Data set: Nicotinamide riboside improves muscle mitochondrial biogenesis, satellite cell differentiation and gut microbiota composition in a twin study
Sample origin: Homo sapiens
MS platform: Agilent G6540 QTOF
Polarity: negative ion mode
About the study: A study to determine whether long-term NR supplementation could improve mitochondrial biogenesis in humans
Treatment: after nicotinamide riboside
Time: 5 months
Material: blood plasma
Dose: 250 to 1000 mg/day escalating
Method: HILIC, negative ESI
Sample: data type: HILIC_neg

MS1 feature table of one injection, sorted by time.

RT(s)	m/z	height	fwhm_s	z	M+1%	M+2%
123	663.000	9.3e2	17	-	-	-
123	580.994	9.0e2	5	-	-	-
123	705.000	8.2e2	46	-	-	-
123	434.999	8.1e2	7	-	-	-
123	378.992	8.0e2	8	-	-	-
124	488.991	1.1e3	7	-	-	-
124	416.993	1.1e3	13	-	-	-
124	449.001	9.5e2	9	-	-	-
124	538.996	9.4e2	29	-	-	-
124	694.998	9.0e2	42	-	-	-
124	771.004	8.4e2	21	-	-	-
125	598.995	9.3e2	7	-	-	-
125	280.983	8.2e2	8	-	-	-
125	779.007	8.1e2	39	-	-	-
125	356.991	1.1e3	4	-	-	-
125	586.998	8.8e2	21	-	-	-
125	665.003	8.1e2	15	-	-	-
126	398.995	1.2e3	13	-	-	-
126	466.997	1.2e3	29	-	-	-
126	436.994	1.1e3	6	-	-	-
126	470.999	1.1e3	13	-	-	-
126	614.994	9.8e2	7	-	-	-
126	563.001	9.7e2	14	-	-	-
126	603.004	9.5e2	10	-	-	-
126	636.997	9.3e2	21	-	-	-
126	360.994	9.0e2	9	-	-	-
126	256.984	8.5e2	3	-	-	-
126	320.996	8.2e2	20	-	-	-
126	438.997	1.2e3	15	-	-	-
126	615.001	1.1e3	67	-	-	-
126	717.003	8.8e2	22	-	-	-
126	312.993	8.7e2	12	-	-	-
126	726.993	8.3e2	6	-	-	-
126	298.994	8.2e2	7	-	-	-
127	440.999	1.2e3	7	-	-	-
127	524.996	9.6e2	20	-	-	-
127	560.999	9.1e2	24	-	-	-
127	638.995	9.0e2	23	-	-	-
128	581.001	1.0e3	23	-	-	-
128	428.996	9.5e2	18	-	-	-
128	759.004	9.4e2	28	-	-	-
128	254.990	9.2e2	20	-	-	-
128	336.992	1.2e3	30	-	-	-
128	498.994	1.1e3	3	-	-	-
128	709.001	1.0e3	11	-	-	-
128	564.998	1.0e3	33	-	-	-
128	633.002	9.4e2	37	-	-	-
129	434.994	1.3e3	26	-	-	-
129	488.996	9.7e2	12	-	-	-
129	797.005	8.3e2	9	-	-	-
130	646.999	1.1e3	37	-	-	-
130	416.998	9.5e2	6	-	-	-
130	657.002	9.5e2	23	-	-	-
130	379.001	8.4e2	9	-	-	-
130	180.990	8.4e2	32	-	-	-
130	552.996	1.2e3	7	-	-	-
130	592.999	1.1e3	17	-	-	-
130	478.995	1.0e3	9	-	-	-
130	322.996	9.6e2	9	-	-	-
130	262.993	9.2e2	22	-	-	-
131	332.999	1.0e3	23	-	-	-
131	701.002	9.5e2	33	-	-	-
131	522.999	1.1e3	20	-	-	-
131	572.997	1.0e3	48	-	-	-
131	749.005	9.9e2	14	-	-	-
131	388.990	9.4e2	6	-	-	-
131	702.997	8.3e2	17	-	-	-
131	558.994	8.3e2	32	-	-	-
132	576.996	1.1e3	13	-	-	-
132	404.994	9.9e2	15	-	-	-
132	400.998	9.5e2	4	-	-	-
132	430.996	9.2e2	9	-	-	-
132	248.961	8.9e2	22	-	-	-
132	617.002	8.4e2	7	-	-	-
132	412.995	8.3e2	17	-	-	-
132	378.994	8.1e2	8	-	-	-
133	356.997	1.2e3	6	-	-	-
133	314.991	1.1e3	59	-	-	-
133	432.995	1.1e3	27	-	-	-
133	414.998	1.0e3	9	-	-	-
133	452.999	9.8e2	14	-	-	-
133	373.005	8.3e2	9	-	-	-
133	634.995	1.1e3	8	-	-	-
133	502.998	1.1e3	12	-	-	-
133	298.998	1.0e3	4	-	-	-
133	506.994	1.0e3	29	-	-	-
133	274.993	9.6e2	6	-	-	-
133	340.993	9.3e2	6	-	-	-
133	763.011	8.5e2	8	-	-	-
134	515.000	8.7e2	7	-	-	-
134	670.993	8.6e2	7	-	-	-
134	775.005	8.0e2	6	-	-	-
134	602.995	1.0e3	15	-	-	-
134	664.995	8.9e2	15	-	-	-
134	873.010	8.5e2	27	-	-	-
134	338.999	8.4e2	7	-	-	-
134	537.004	8.4e2	6	-	-	-
135	382.998	1.1e3	29	-	-	-
135	947.020	8.1e2	4	-	-	-
136	424.995	9.1e2	11	-	-	-
136	553.000	9.3e2	15	-	-	-
136	669.003	8.9e2	11	-	-	-
136	464.997	8.7e2	7	-	-	-
136	414.991	8.2e2	4	-	-	-
136	773.005	8.1e2	7	-	-	-
137	480.997	1.1e3	23	-	-	-
137	406.994	1.0e3	8	-	-	-
137	651.000	9.5e2	4	-	-	-
137	721.001	9.2e2	76	-	-	-
137	552.989	8.8e2	6	-	-	-
137	744.999	8.4e2	9	-	-	-
137	961.009	8.0e2	4	-	-	-
138	753.006	1.0e3	12	-	-	-
138	585.005	9.5e2	6	-	-	-
138	454.996	8.9e2	13	-	-	-
138	616.998	8.8e2	27	-	-	-
138	180.990	8.6e2	4	-	-	-
138	492.998	8.1e2	9	-	-	-
138	292.990	8.0e2	12	-	-	-
139	621.005	9.4e2	3	-	-	-
139	428.997	8.6e2	14	-	-	-
139	294.982	8.5e2	6	-	-	-
139	549.007	8.4e2	11	-	-	-
139	331.000	1.1e3	11	-	-	-
139	578.997	9.1e2	11	-	-	-
139	392.987	8.6e2	6	-	-	-
139	601.001	8.2e2	12	-	-	-
140	516.998	1.0e3	18	-	-	-
140	597.000	1.0e3	15	-	-	-
140	654.997	8.4e2	4	-	-	-
140	546.992	8.0e2	6	-	-	-
141	338.993	1.2e3	35	-	-	-
141	356.997	1.1e3	6	-	-	-
141	649.001	1.0e3	20	-	-	-
141	544.999	9.6e2	46	-	-	-
141	637.001	9.3e2	22	-	-	-
141	731.003	9.9e2	8	-	-	-
141	518.996	9.0e2	6	-	-	-
141	793.008	9.0e2	4	-	-	-
141	460.996	8.2e2	5	-	-	-
142	226.994	1.2e3	26	-	-	-
142	341.001	1.1e3	13	-	-	-
142	183.015	1.1e3	6	-	-	-
142	583.009	8.9e2	3	-	-	-
142	291.006	8.4e2	12	-	-	-
142	709.003	8.4e2	24	-	-	-
142	296.997	1.1e3	15	-	-	-
142	306.997	1.0e3	24	-	-	-
142	711.006	9.7e2	26	-	-	-
142	388.993	9.0e2	15	-	-	-
142	633.000	9.0e2	6	-	-	-
142	656.996	8.7e2	31	-	-	-
142	765.004	8.2e2	22	-	-	-
143	348.997	9.0e2	12	-	-	-
143	212.996	8.4e2	16	-	-	-
143	346.996	8.2e2	10	-	-	-
144	484.998	1.1e3	39	-	-	-
144	379.001	9.3e2	6	-	-	-
144	416.998	1.0e3	13	-	-	-
144	542.996	8.9e2	62	-	-	-
144	592.987	8.6e2	5	-	-	-
144	659.001	8.4e2	24	-	-	-
145	466.996	1.2e3	16	-	-	-
145	570.998	9.5e2	4	-	-	-
145	464.999	9.4e2	26	-	-	-
145	587.000	9.2e2	13	-	-	-
145	823.006	9.1e2	27	-	-	-
145	701.009	8.5e2	18	1	50	-
145	797.011	8.2e2	4	-	-	-
145	715.006	8.7e2	19	-	-	-
146	677.001	9.6e2	23	-	-	-
146	665.002	9.3e2	9	-	-	-
146	725.004	8.5e2	45	-	-	-
146	346.993	8.4e2	10	-	-	-
146	560.994	8.3e2	5	-	-	-
146	562.995	8.2e2	23	-	-	-
146	406.998	8.2e2	4	-	-	-
147	376.990	1.2e3	51	-	-	-
147	726.997	8.6e2	13	-	-	-
147	667.001	8.2e2	49	-	-	-
147	370.997	1.0e3	20	-	-	-
147	608.996	1.0e3	32	-	-	-
147	236.980	8.1e2	15	-	-	-
148	422.997	1.2e3	31	-	-	-
148	525.000	8.8e2	11	-	-	-
148	824.997	8.3e2	10	-	-	-
148	691.006	8.3e2	13	-	-	-
148	629.002	1.1e3	48	-	-	-
148	713.002	9.6e2	12	-	-	-
148	751.003	9.5e2	51	-	-	-
148	592.996	9.1e2	10	-	-	-
148	428.994	8.8e2	19	-	-	-
148	516.992	8.7e2	13	-	-	-
148	574.999	8.2e2	31	-	-	-
149	458.992	1.2e3	41	-	-	-
149	454.997	1.0e3	24	-	-	-
149	354.991	1.0e3	26	-	-	-
149	598.999	1.0e3	25	1	41	-
149	674.995	1.0e3	10	-	-	-
149	531.002	9.7e2	20	-	-	-
149	481.002	9.4e2	6	-	-	-
150	473.000	1.3e3	4	-	-	-
150	516.998	1.3e3	23	-	-	-
150	324.992	1.1e3	16	-	-	-
150	799.000	1.1e3	15	-	-	-
150	707.007	1.0e3	22	-	-	-
150	622.999	1.0e3	28	-	-	-
150	552.998	1.0e3	31	-	-	-
150	470.995	1.0e3	45	-	-	-
150	532.999	9.8e2	13	-	-	-
150	590.996	9.6e2	32	-	-	-
150	510.997	9.5e2	20	-	-	-
150	679.007	9.4e2	18	-	-	-
150	671.000	9.3e2	38	-	-	-
150	398.996	9.1e2	28	-	-	-
150	619.009	8.8e2	8	-	-	-
150	412.994	8.7e2	12	-	-	-
150	527.001	8.4e2	10	-	-	-
150	254.989	8.2e2	17	-	-	-
150	867.007	8.0e2	12	-	-	-
150	490.996	1.2e3	9	-	-	-
150	336.993	1.2e3	17	-	-	-
150	340.998	1.2e3	18	-	-	-
150	566.996	1.1e3	53	-	-	-
150	637.005	1.1e3	7	-	-	-
150	488.993	1.0e3	32	-	-	-
150	564.998	1.0e3	18	-	-	-
150	201.035	9.9e2	4	-	-	-
150	555.001	9.7e2	31	-	-	-
150	731.003	9.2e2	18	-	-	-
150	474.996	8.2e2	12	-	-	-
150	372.990	8.1e2	3	-	-	-
151	440.996	1.2e3	26	-	-	-
151	386.994	1.2e3	31	-	-	-
151	396.993	1.2e3	31	-	-	-
151	392.994	1.0e3	18	-	-	-
151	783.006	1.0e3	7	-	-	-
151	641.004	9.8e2	15	-	-	-
151	635.000	9.7e2	56	-	-	-
151	584.996	9.4e2	56	-	-	-
151	366.994	9.2e2	20	-	-	-
151	360.994	8.6e2	20	-	-	-
151	334.993	8.1e2	15	-	-	-
151	546.995	8.1e2	8	-	-	-
151	632.990	8.0e2	5	-	-	-
152	400.994	1.1e3	24	-	-	-
152	418.991	1.1e3	13	-	-	-
152	280.985	1.0e3	6	-	-	-
152	492.991	9.3e2	24	-	-	-
152	578.998	9.0e2	21	-	-	-
152	334.989	8.8e2	8	-	-	-
152	298.993	8.7e2	6	-	-	-
152	784.988	8.2e2	7	-	-	-
152	610.995	8.0e2	10	-	-	-
152	500.994	1.1e3	24	-	-	-
152	544.995	1.0e3	15	-	-	-
152	732.999	9.9e2	28	-	-	-
152	342.992	8.8e2	11	-	-	-
152	588.996	8.4e2	24	-	-	-
152	537.002	8.3e2	9	-	-	-
152	813.005	8.2e2	13	-	-	-
153	435.000	1.2e3	12	-	-	-
153	414.996	1.1e3	7	-	-	-
153	402.997	1.1e3	24	-	-	-
153	288.993	1.1e3	10	-	-	-
153	466.992	1.0e3	10	-	-	-
153	304.987	9.4e2	18	-	-	-
153	737.003	8.9e2	42	-	-	-
153	627.001	8.9e2	24	-	-	-
153	430.992	8.9e2	12	-	-	-
153	498.995	8.5e2	7	-	-	-
153	645.000	8.4e2	9	-	-	-
153	344.987	1.2e3	27	-	-	-
153	450.991	1.2e3	15	-	-	-
153	496.996	1.1e3	20	-	-	-
153	274.995	1.0e3	22	-	-	-
153	444.994	9.8e2	6	-	-	-
153	322.993	9.5e2	28	-	-	-
153	665.001	8.2e2	4	-	-	-
153	576.997	8.1e2	29	-	-	-
153	702.996	8.1e2	7	-	-	-
154	259.001	9.5e2	9	-	-	-
154	687.006	9.3e2	17	-	-	-
154	512.994	8.1e2	29	-	-	-
155	598.999	1.1e3	12	-	-	-
155	424.995	1.0e3	13	-	-	-
155	300.997	9.2e2	3	-	-	-
155	354.989	8.1e2	12	-	-	-
155	809.004	8.1e2	52	-	-	-
155	318.988	1.2e3	9	-	-	-
155	550.997	1.2e3	44	-	-	-
155	250.995	1.1e3	7	-	-	-
155	633.006	9.6e2	4	-	-	-
155	384.991	9.6e2	7	-	-	-
155	675.004	9.0e2	40	-	-	-
155	226.990	8.9e2	4	-	-	-
155	748.999	8.9e2	22	-	-	-
155	472.993	8.6e2	4	-	-	-
155	697.000	8.5e2	15	-	-	-
156	456.995	1.1e3	56	-	-	-
156	406.991	8.6e2	9	-	-	-
156	356.995	1.1e3	16	-	-	-
156	615.000	1.1e3	20	-	-	-
156	487.001	1.0e3	10	-	-	-
157	538.995	1.3e3	9	-	-	-
157	672.998	9.7e2	13	-	-	-
157	670.998	8.4e2	4	-	-	-
157	831.005	8.2e2	21	-	-	-
157	564.993	8.2e2	7	-	-	-
158	568.998	1.1e3	59	-	-	-
158	262.993	1.0e3	24	-	-	-
158	683.000	9.4e2	13	-	-	-
158	480.996	9.1e2	18	-	-	-
159	422.999	1.1e3	29	-	-	-
159	468.991	1.0e3	12	-	-	-
159	380.995	9.4e2	14	-	-	-
159	747.000	8.8e2	42	-	-	-
159	348.994	8.7e2	23	-	-	-
159	475.000	8.7e2	8	-	-	-
159	334.994	8.7e2	6	-	-	-
159	644.992	8.6e2	5	-	-	-
159	300.994	1.0e3	35	-	-	-
159	547.001	1.0e3	17	-	-	-
159	306.998	9.9e2	9	-	-	-
159	230.988	8.9e2	39	-	-	-
159	719.010	8.4e2	7	-	-	-
159	567.002	8.2e2	8	-	-	-
159	498.995	8.1e2	4	-	-	-
160	226.994	1.1e3	31	-	-	-
160	550.991	1.1e3	9	-	-	-
160	719.002	1.0e3	62	-	-	-
160	668.999	8.7e2	17	-	-	-
160	805.007	8.0e2	29	-	-	-
161	446.994	9.6e2	12	-	-	-
161	564.997	8.7e2	4	-	-	-
161	648.994	8.6e2	9	-	-	-
161	518.997	1.1e3	48	-	-	-
161	532.996	1.1e3	21	-	-	-
161	444.994	8.6e2	7	-	-	-
161	290.989	8.3e2	4	-	-	-
162	597.001	1.1e3	24	-	-	-
162	482.996	9.6e2	43	-	-	-
162	692.994	8.5e2	9	-	-	-
162	417.000	8.3e2	10	-	-	-
162	402.992	8.3e2	7	-	-	-
162	119.036	8.1e2	11	-	-	-
163	450.997	1.1e3	6	-	-	-
163	515.000	1.0e3	26	-	-	-
163	118.993	8.6e2	7	-	-	-
163	663.001	8.3e2	11	-	-	-
163	644.999	8.0e2	7	-	-	-
163	595.000	1.1e3	15	-	-	-
163	582.996	9.8e2	20	-	-	-
163	689.000	8.8e2	41	-	-	-
163	859.006	8.7e2	32	-	-	-
163	522.992	8.3e2	11	-	-	-
164	318.986	1.1e3	4	-	-	-
164	426.988	1.1e3	13	-	-	-
164	510.995	9.6e2	15	-	-	-
164	701.006	8.7e2	21	-	-	-
164	496.995	8.3e2	23	-	-	-
164	442.995	8.1e2	7	-	-	-
164	570.998	1.0e3	31	-	-	-
164	324.995	9.9e2	9	-	-	-
164	454.991	8.9e2	5	-	-	-
164	693.001	8.6e2	7	-	-	-
164	535.005	8.3e2	7	-	-	-
164	702.996	8.1e2	16	-	-	-
165	526.993	1.0e3	17	-	-	-
165	599.003	1.0e3	18	-	-	-
165	661.004	9.8e2	25	-	-	-
165	340.995	9.7e2	17	-	-	-
165	659.000	9.1e2	20	-	-	-
165	690.997	9.0e2	18	-	-	-
165	338.997	8.8e2	7	-	-	-
165	649.001	8.7e2	7	-	-	-
165	679.005	8.5e2	8	-	-	-
165	414.999	8.2e2	10	-	-	-
165	352.993	8.2e2	4	-	-	-
166	549.000	1.2e3	37	-	-	-
166	655.000	9.7e2	31	-	-	-
166	483.002	8.7e2	6	-	-	-
166	296.998	1.1e3	8	-	-	-
166	444.985	9.5e2	5	-	-	-
166	628.999	9.1e2	7	-	-	-
166	714.997	8.5e2	15	-	-	-
166	558.997	8.4e2	27	-	-	-
166	485.003	8.4e2	6	-	-	-
167	504.999	1.1e3	46	-	-	-
167	448.993	1.0e3	10	-	-	-
167	464.999	1.0e3	25	-	-	-
167	502.995	9.4e2	29	-	-	-
167	316.988	8.7e2	8	-	-	-
167	302.989	8.5e2	11	-	-	-
167	382.996	1.1e3	23	-	-	-
167	312.991	1.1e3	9	-	-	-
167	370.995	1.0e3	17	-	-	-
167	242.989	9.0e2	30	-	-	-
167	424.989	8.9e2	12	-	-	-
168	484.993	9.7e2	23	-	-	-
